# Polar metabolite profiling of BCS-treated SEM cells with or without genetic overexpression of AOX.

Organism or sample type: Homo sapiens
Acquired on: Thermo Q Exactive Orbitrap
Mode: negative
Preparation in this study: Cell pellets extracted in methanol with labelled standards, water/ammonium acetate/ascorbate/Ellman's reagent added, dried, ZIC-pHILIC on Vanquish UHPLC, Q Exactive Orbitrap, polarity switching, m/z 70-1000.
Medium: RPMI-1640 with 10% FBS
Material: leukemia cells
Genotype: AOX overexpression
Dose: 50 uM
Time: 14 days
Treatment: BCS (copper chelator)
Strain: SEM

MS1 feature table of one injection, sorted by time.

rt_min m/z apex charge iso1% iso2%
18.02 400.840 3.5e5 - - -
18.02 825.062 2.8e5 - - -
18.02 334.880 2.5e5 - - -
18.02 860.387 2.4e5 - - -
18.02 134.973 2.0e5 - - -
18.02 176.976 2.0e5 - - -
18.02 82.973 1.8e5 - - -
18.02 898.710 1.6e5 - - -
18.02 237.932 1.6e5 - - -
18.02 168.962 1.6e5 - - -
18.02 403.878 1.5e5 - - -
18.02 306.922 1.5e5 - - -
18.02 646.791 1.4e5 - - -
18.02 694.804 1.3e5 - - -
18.02 100.219 1.2e5 - - -
18.02 230.947 1.1e5 - - -
18.02 87.973 1.0e5 - - -
18.02 460.824 9.9e4 - - -
18.02 102.990 9.2e4 - - -
18.02 73.727 8.5e4 - - -
18.02 282.940 8.1e4 - - -
18.02 98.025 7.8e4 - - -
18.02 298.047 7.5e4 - - -
18.04 526.828 7.2e5 - - -
18.04 408.884 2.4e5 - - -
18.04 620.815 2.0e5 - - -
18.04 297.914 1.7e5 - - -
18.04 527.330 1.3e5 - - -
18.04 648.120 1.1e5 - - -
18.04 684.112 9.1e4 - - -
18.05 453.850 1.4e6 - - -
18.05 877.712 1.2e6 1 19 -
18.05 314.900 1.2e6 - - -
18.05 758.758 1.1e6 - - -
18.05 272.921 9.7e5 - - -
18.05 825.732 9.5e5 - - -
18.05 950.692 6.9e5 - - -
18.05 970.688 5.4e5 - - -
18.05 860.052 5.3e5 - - -
18.05 838.062 5.3e5 - - -
18.05 931.697 5.2e5 - - -
18.05 150.962 3.4e5 - - -
18.05 878.214 2.7e5 2 85 -
18.05 692.785 2.0e5 - - -
18.05 966.016 2.0e5 - - -
18.05 163.994 1.7e5 - - -
18.05 70.313 1.4e5 - - -
18.05 91.638 1.4e5 - - -
18.05 401.083 1.3e5 - - -
18.05 131.035 1.3e5 - - -
18.05 101.989 1.1e5 - - -
18.05 85.752 9.9e4 - - -
18.05 146.987 9.8e4 - - -
18.05 412.886 9.0e4 - - -
18.05 83.726 7.9e4 - - -
18.05 93.861 7.8e4 - - -
18.05 481.887 7.7e4 - - -
18.07 480.852 4.9e5 - - -
18.07 484.850 4.9e5 - - -
18.07 269.928 3.2e5 - - -
18.07 394.852 1.5e5 - - -
18.07 80.012 1.3e6 - - -
18.07 401.370 1.3e6 - - -
18.07 96.988 1.2e6 - - -
18.07 368.384 1.2e6 2 72 -
18.07 202.952 1.2e6 - - -
18.07 230.936 1.0e6 - - -
18.07 802.740 7.7e5 - - -
18.07 719.265 6.4e5 - - -
18.07 613.301 6.3e5 - - -
18.07 269.958 5.9e5 - - -
18.07 873.383 5.2e5 - - -
18.07 468.855 4.7e5 - - -
18.07 767.418 4.6e5 - - -
18.07 826.733 3.8e5 - - -
18.07 203.986 3.5e5 - - -
18.07 99.006 3.4e5 - - -
18.07 931.194 3.0e5 - - -
18.07 548.828 2.9e5 - - -
18.07 865.730 2.6e5 - - -
18.07 726.779 2.2e5 - - -
18.07 100.001 1.5e5 - - -
18.07 574.820 1.4e5 - - -
18.07 136.983 1.3e5 - - -
18.07 697.109 1.1e5 - - -
18.07 760.761 1.1e5 - - -
18.07 84.991 1.1e5 - - -
18.07 469.853 9.9e4 - - -
18.07 540.820 9.9e4 - - -
18.07 400.658 8.4e4 - - -
18.09 560.317 4.0e5 - - -
18.10 897.708 1.6e6 - - -
18.10 844.728 1.6e6 - - -
18.10 164.978 1.1e6 - - -
18.10 613.802 1.1e6 - - -
18.10 190.955 1.0e6 - - -
18.10 719.767 8.0e5 1 24 -
18.10 864.723 7.9e5 - - -
18.10 522.863 7.2e5 - - -
18.10 754.087 6.6e5 - - -
18.10 402.884 6.1e5 - - -
18.10 286.890 6.0e5 - - -
18.10 983.677 5.2e5 - - -
18.10 686.280 5.1e5 - - -
18.10 171.960 4.6e5 - - -
18.10 91.639 4.5e5 - - -
18.10 706.783 4.0e5 - - -
18.10 895.373 3.9e5 - - -
18.10 334.875 3.0e5 - - -
18.10 696.773 2.7e5 - - -
18.10 343.897 2.6e5 - - -
18.10 812.748 2.6e5 - - -
18.10 754.422 2.5e5 - - -
18.10 156.955 2.4e5 - - -
18.10 244.963 2.3e5 - - -
18.10 400.890 2.2e5 - - -
18.10 229.025 2.1e5 - - -
18.10 944.026 2.1e5 - - -
18.10 654.792 2.0e5 - - -
18.10 271.945 1.6e5 - - -
18.10 315.401 1.6e5 - - -
18.10 76.200 1.4e5 - - -
18.10 483.874 1.4e5 - - -
18.10 138.999 1.3e5 - - -
18.10 295.040 1.1e5 - - -
18.10 350.929 9.6e4 - - -
18.10 87.974 8.2e4 - - -
18.10 500.815 7.4e4 - - -
18.12 417.902 1.0e5 - - -
18.12 908.710 8.8e5 1 15 -
18.12 82.975 8.6e5 - - -
18.12 789.408 7.0e5 - - -
18.12 442.865 6.6e5 - - -
18.12 772.249 5.0e5 - - -
18.12 792.245 4.9e5 - - -
18.12 683.443 3.6e5 - - -
18.12 653.797 3.2e5 - - -
18.12 400.895 3.1e5 - - -
18.12 838.396 3.0e5 - - -
18.12 188.948 2.5e5 - - -
18.12 103.413 1.9e5 - - -
18.12 165.973 1.6e5 - - -
18.12 191.950 1.4e5 - - -
18.12 123.003 1.1e5 - - -
18.12 454.851 7.1e4 - - -
18.14 277.924 4.8e5 - - -
18.15 633.296 4.4e5 - - -
18.15 932.697 2.3e5 - - -
18.15 454.351 1.7e5 - - -
18.15 377.910 1.4e5 - - -
18.15 388.887 1.1e5 - - -
18.15 641.778 9.7e4 - - -
18.15 72.535 8.8e4 - - -
18.15 88.004 8.7e4 - - -
18.16 666.783 3.5e5 - - -
18.16 334.929 1.2e5 - - -
18.16 294.931 1.2e5 - - -
18.17 182.989 2.5e5 - - -
18.17 838.730 1.1e5 - - -
18.17 284.958 1.1e5 - - -
18.17 71.014 9.4e4 - - -
18.17 112.988 9.1e4 - - -
18.17 188.871 8.8e4 - - -
18.17 176.028 7.0e4 - - -
18.17 509.841 6.4e4 - - -
18.19 363.886 1.2e5 - - -
18.19 167.961 2.7e5 - - -
18.19 188.930 2.5e5 - - -
18.19 228.840 1.4e5 - - -
18.19 402.372 1.2e5 - - -
18.19 139.001 1.0e5 - - -
18.22 122.963 2.0e5 - - -
18.22 266.929 1.6e5 - - -
18.22 115.002 8.5e4 - - -
18.22 400.656 7.9e4 - - -
18.22 294.769 7.5e4 - - -
18.22 253.927 6.6e4 - - -
18.24 162.967 2.7e5 - - -
18.24 185.976 1.5e5 - - -
18.24 123.004 7.1e4 - - -
18.27 478.857 7.5e4 - - -
18.29 140.978 1.6e6 - - -
18.29 122.931 6.5e4 - - -
18.34 852.714 8.8e4 - - -
18.34 154.947 7.8e4 - - -
18.34 232.925 6.8e4 - - -
18.37 138.941 4.2e5 - - -
18.37 408.855 3.3e5 1 13 -
18.37 746.746 1.2e5 - - -
18.37 461.836 6.7e4 - - -
18.39 375.869 2.3e5 - - -
18.39 840.705 2.1e5 - - -
18.39 620.785 1.5e5 - - -
18.39 693.765 1.5e5 1 16 -
18.39 673.769 1.3e5 1 20 -
18.39 779.734 1.3e5 - - -
18.39 726.750 1.2e5 - - -
18.39 946.670 1.1e5 - - -
18.39 200.957 9.6e4 - - -
18.39 799.730 9.4e4 - - -
